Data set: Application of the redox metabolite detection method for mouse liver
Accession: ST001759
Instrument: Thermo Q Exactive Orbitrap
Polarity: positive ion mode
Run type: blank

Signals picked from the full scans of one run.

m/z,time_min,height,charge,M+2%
117.102,14.31,2.5e4,-,-
125.038,14.31,2.4e4,-,-
157.086,14.31,2.3e4,-,-
195.138,14.34,2.1e4,-,-
156.991,14.34,2.0e4,-,-
177.976,14.34,1.7e4,-,-
125.107,14.34,1.5e4,-,-
126.128,14.34,1.4e4,-,-
284.867,14.34,1.3e4,-,-
234.149,14.36,2.5e4,-,-
362.211,14.36,2.4e4,-,-
499.205,14.36,2.2e4,-,-
155.070,14.36,1.7e4,-,-
425.214,14.36,1.4e4,-,-
141.066,14.36,1.4e4,-,-
150.091,14.36,1.3e4,-,-
167.143,14.39,1.7e4,-,-
137.025,14.39,1.6e4,-,-
614.483,14.39,1.6e4,-,-
224.186,14.39,1.6e4,-,-
275.258,14.39,1.5e4,-,-
191.111,14.39,1.4e4,-,-
577.413,14.39,1.4e4,-,-
179.143,14.39,1.3e4,-,-
570.456,14.41,2.5e4,-,-
116.002,14.41,2.3e4,-,-
308.279,14.41,2.2e4,-,-
184.920,14.41,2.0e4,-,-
358.979,14.41,1.9e4,-,-
160.181,14.41,1.2e4,-,-
621.439,14.44,1.8e4,-,-
199.133,14.44,1.7e4,-,-
137.071,14.44,1.6e4,-,-
256.175,14.44,1.6e4,-,-
126.091,14.46,1.9e4,-,-
297.058,14.46,1.9e4,-,-
221.138,14.46,1.8e4,-,-
189.122,14.46,1.4e4,-,-
833.238,14.46,1.3e4,-,-
217.107,14.49,2.1e4,-,-
155.047,14.49,1.7e4,-,-
760.218,14.49,1.5e4,-,-
318.900,14.51,2.3e4,-,-
247.227,14.51,2.2e4,-,-
121.076,14.51,1.6e4,-,-
405.299,14.54,2.3e4,-,-
686.200,14.54,1.9e4,-,-
380.874,14.54,1.9e4,-,-
182.024,14.54,1.8e4,-,-
187.096,14.54,1.8e4,-,-
175.112,14.54,1.7e4,-,-
129.957,14.54,1.7e4,-,-
208.938,14.56,2.0e4,-,-
378.874,14.56,1.9e4,-,-
193.122,14.56,1.5e4,-,-
100.024,14.59,2.6e4,-,-
203.223,14.59,2.1e4,-,-
154.123,14.59,1.9e4,-,-
183.138,14.59,1.7e4,-,-
157.170,14.59,1.6e4,-,-
412.850,14.59,1.2e4,-,-
277.179,14.62,2.5e4,-,-
144.102,14.62,2.4e4,-,-
178.903,14.62,2.1e4,-,-
368.425,14.62,2.0e4,-,-
136.076,14.62,2.0e4,-,-
437.345,14.62,1.9e4,-,-
203.143,14.62,1.7e4,-,-
334.873,14.62,1.6e4,-,-
326.146,14.62,1.6e4,-,-
162.099,14.62,1.5e4,-,-
152.107,14.62,1.3e4,-,-
302.868,14.64,2.5e4,-,-
112.112,14.64,1.8e4,-,-
125.060,14.64,1.6e4,-,-
160.181,14.67,1.5e4,-,-
275.258,14.67,1.1e4,-,-
343.895,14.69,1.9e4,-,-
588.446,14.69,1.7e4,-,-
79.021,14.72,1.9e4,-,-
111.117,14.72,1.9e4,-,-
539.163,14.72,1.7e4,-,-
121.086,14.72,1.6e4,-,-
137.071,14.72,1.6e4,-,-
164.128,14.72,1.4e4,-,-
125.107,14.74,2.2e4,-,-
188.942,14.74,1.8e4,-,-
400.856,14.74,1.7e4,-,-
304.299,14.74,1.6e4,-,-
136.112,14.74,1.4e4,-,-
224.185,14.74,1.4e4,-,-
164.921,14.77,2.3e4,-,-
317.149,14.77,2.3e4,-,-
174.112,14.77,2.2e4,-,-
184.133,14.77,1.9e4,-,-
234.134,14.77,1.6e4,-,-
127.087,14.79,1.9e4,-,-
550.217,14.82,1.9e4,-,-
418.893,14.82,1.9e4,-,-
141.066,14.82,1.5e4,-,-
